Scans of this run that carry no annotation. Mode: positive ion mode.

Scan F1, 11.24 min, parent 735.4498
m_z = [87.0432, 176.0659, 181.0534, 220.1487, 391.2733, 513.0195, 591.5391, 597.4847, 733.5406, 735.4467]
i = [16, 17, 16, 15, 19, 17, 18, 16, 23, 100]

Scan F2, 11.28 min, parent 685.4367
m_z = [95.0845, 134.0897, 311.0144, 313.7444, 373.1957, 402.9727, 545.9876, 683.4319, 683.5348, 685.4324]
i = [16, 13, 16, 16, 14, 14, 15, 31, 14, 100]

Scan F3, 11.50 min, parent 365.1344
m_z = [90.9796, 127.1091, 139.1103, 165.1298, 173.0392, 224.1396, 275.0617, 293.1602, 303.3286, 365.1290]
i = [63, 94, 70, 100, 85, 57, 75, 66, 73, 75]

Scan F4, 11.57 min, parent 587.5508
m_z = [107.9615, 181.0858, 213.0139, 243.1736, 265.1464, 267.0018, 364.9665, 565.3697, 585.5267, 587.5471]
i = [13, 13, 14, 14, 12, 12, 15, 13, 14, 100]

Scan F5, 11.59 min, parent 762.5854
m_z = [218.9176, 244.8283, 394.8140, 520.3353, 538.3336, 650.4648, 651.4713, 759.5789, 760.5886, 762.5871]
i = [8, 8, 8, 11, 10, 28, 10, 9, 11, 100]

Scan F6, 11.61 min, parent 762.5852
m_z = [157.0999, 159.0633, 186.1305, 200.1284, 320.1890, 605.4733, 650.4529, 651.4724, 759.5667, 762.5876]
i = [9, 8, 10, 10, 10, 11, 28, 9, 10, 100]

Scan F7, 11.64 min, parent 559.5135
m_z = [105.0684, 126.1314, 176.0356, 184.8876, 256.1187, 490.1671, 503.3988, 557.4402, 557.4766, 559.5119]
i = [17, 20, 19, 23, 21, 20, 20, 22, 20, 100]

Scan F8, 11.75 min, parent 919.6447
m_z = [87.0433, 162.0256, 216.9284, 311.0006, 392.1761, 497.0891, 577.9979, 748.4677, 916.6467, 917.6210]
i = [55, 50, 60, 54, 81, 55, 62, 71, 50, 100]

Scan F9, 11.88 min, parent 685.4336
m_z = [226.9516, 239.0887, 240.0928, 359.0255, 360.0263, 371.1027, 429.0862, 430.0916, 431.0837, 685.4373]
i = [20, 33, 19, 50, 32, 23, 35, 31, 19, 100]

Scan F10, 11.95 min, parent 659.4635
m_z = [119.0731, 153.0070, 162.0506, 181.9530, 216.1026, 262.9624, 391.9547, 515.0062, 656.9528, 659.4600]
i = [13, 13, 15, 13, 14, 14, 14, 14, 13, 100]

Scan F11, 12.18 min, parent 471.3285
m_z = [80.9498, 106.0857, 273.9187, 337.1039, 387.2503, 405.1623, 443.3304, 447.6646, 469.3769, 471.3292]
i = [18, 14, 13, 16, 12, 13, 12, 15, 16, 100]

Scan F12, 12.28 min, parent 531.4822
m_z = [90.9755, 106.9697, 158.9626, 176.0642, 226.9493, 260.9992, 350.7838, 529.4175, 529.4570, 531.4855]
i = [18, 13, 22, 19, 22, 14, 13, 18, 13, 100]

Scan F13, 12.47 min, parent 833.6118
m_z = [226.9493, 233.1747, 239.0911, 267.0911, 355.0700, 356.0660, 558.2308, 577.1094, 831.5956, 833.6100]
i = [18, 14, 18, 18, 34, 18, 14, 16, 42, 100]

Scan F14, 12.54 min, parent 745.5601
m_z = [117.0944, 164.0152, 176.0645, 210.8860, 335.9331, 535.4383, 633.4306, 725.4609, 743.8558, 745.5603]
i = [15, 18, 26, 14, 13, 14, 23, 17, 15, 100]

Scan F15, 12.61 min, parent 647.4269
m_z = [87.0431, 104.0929, 148.0373, 149.0377, 175.1332, 287.6844, 385.2237, 463.9114, 645.4910, 647.4333]
i = [32, 30, 28, 31, 32, 29, 28, 30, 51, 100]

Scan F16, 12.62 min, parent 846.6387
m_z = [267.0894, 457.8343, 478.8139, 507.1208, 556.4712, 842.6379, 843.5624, 844.6036, 845.0813, 846.6345]
i = [12, 13, 13, 12, 12, 13, 28, 12, 14, 100]

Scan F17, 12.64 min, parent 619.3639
m_z = [92.9489, 123.0408, 126.0223, 226.9610, 289.1645, 362.3312, 533.0683, 616.5649, 617.5083, 619.3661]
i = [15, 17, 16, 17, 15, 15, 15, 31, 15, 100]

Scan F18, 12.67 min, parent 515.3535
m_z = [175.0338, 176.0656, 226.9545, 228.2323, 256.2628, 312.0562, 449.1926, 469.3072, 513.4085, 515.3525]
i = [26, 36, 25, 18, 27, 21, 19, 22, 53, 100]

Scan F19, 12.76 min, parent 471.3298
m_z = [107.9697, 172.1124, 205.0926, 212.2485, 266.7905, 281.1686, 311.2918, 413.2176, 469.3814, 471.3282]
i = [15, 13, 11, 31, 14, 12, 12, 12, 23, 100]

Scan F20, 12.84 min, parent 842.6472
m_z = [81.0323, 87.0456, 226.9449, 236.0988, 300.0213, 312.0288, 319.2099, 331.2104, 413.1892, 842.6450]
i = [12, 11, 11, 8, 10, 10, 9, 9, 9, 100]

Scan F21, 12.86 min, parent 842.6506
m_z = [87.0441, 201.1237, 206.1362, 208.9801, 226.9516, 244.1636, 306.2030, 807.0362, 840.6438, 842.6474]
i = [17, 19, 18, 15, 26, 19, 17, 20, 42, 100]

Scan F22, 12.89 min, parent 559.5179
m_z = [106.9537, 172.0653, 216.9252, 218.9206, 343.1353, 454.0645, 487.3641, 515.3218, 557.4321, 559.5128]
i = [22, 18, 17, 21, 15, 16, 19, 29, 16, 100]

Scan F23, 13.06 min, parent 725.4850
m_z = [117.0921, 226.9507, 235.1637, 241.0673, 358.1489, 389.1955, 525.3417, 685.4301, 686.4351, 687.4432]
i = [12, 11, 11, 16, 11, 11, 10, 100, 47, 12]

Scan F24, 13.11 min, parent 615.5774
m_z = [90.9757, 158.9638, 242.2796, 243.9369, 249.1359, 305.2909, 612.9153, 613.3265, 613.3348, 615.5740]
i = [15, 36, 14, 21, 15, 16, 26, 18, 15, 100]

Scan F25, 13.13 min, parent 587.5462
m_z = [90.9778, 123.9399, 184.9769, 295.1890, 302.2219, 377.4515, 386.1845, 459.3364, 584.3934, 587.5478]
i = [12, 16, 19, 11, 13, 10, 12, 11, 11, 100]

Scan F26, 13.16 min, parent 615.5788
m_z = [133.0857, 200.9532, 203.1328, 213.0223, 214.9911, 216.9237, 226.9449, 258.2328, 480.5550, 615.5757]
i = [27, 27, 24, 23, 22, 26, 26, 22, 24, 100]

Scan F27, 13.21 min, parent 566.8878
m_z = [90.9776, 91.9836, 155.0402, 158.9632, 158.9892, 178.9730, 226.9505, 365.0989, 374.1643, 417.3128]
i = [25, 10, 8, 82, 12, 8, 100, 8, 9, 9]

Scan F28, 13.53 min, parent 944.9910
m_z = [237.0586, 281.3482, 754.0682, 774.1248, 778.1899, 782.7772, 794.3830, 795.7058, 803.0293, 944.9882]
i = [68, 100, 72, 68, 92, 79, 74, 71, 73, 95]

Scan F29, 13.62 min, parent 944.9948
m_z = [768.3781, 771.7155, 778.8503, 781.3322, 789.6782, 792.3395, 806.2269, 811.2300, 830.8587, 944.9998]
i = [45, 57, 50, 39, 66, 67, 76, 42, 39, 100]

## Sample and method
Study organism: Homo sapiens
Mass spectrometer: maXis
Preparation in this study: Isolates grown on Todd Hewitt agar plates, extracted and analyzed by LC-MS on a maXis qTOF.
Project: CF Strains Todd Hewitt Agar
MassIVE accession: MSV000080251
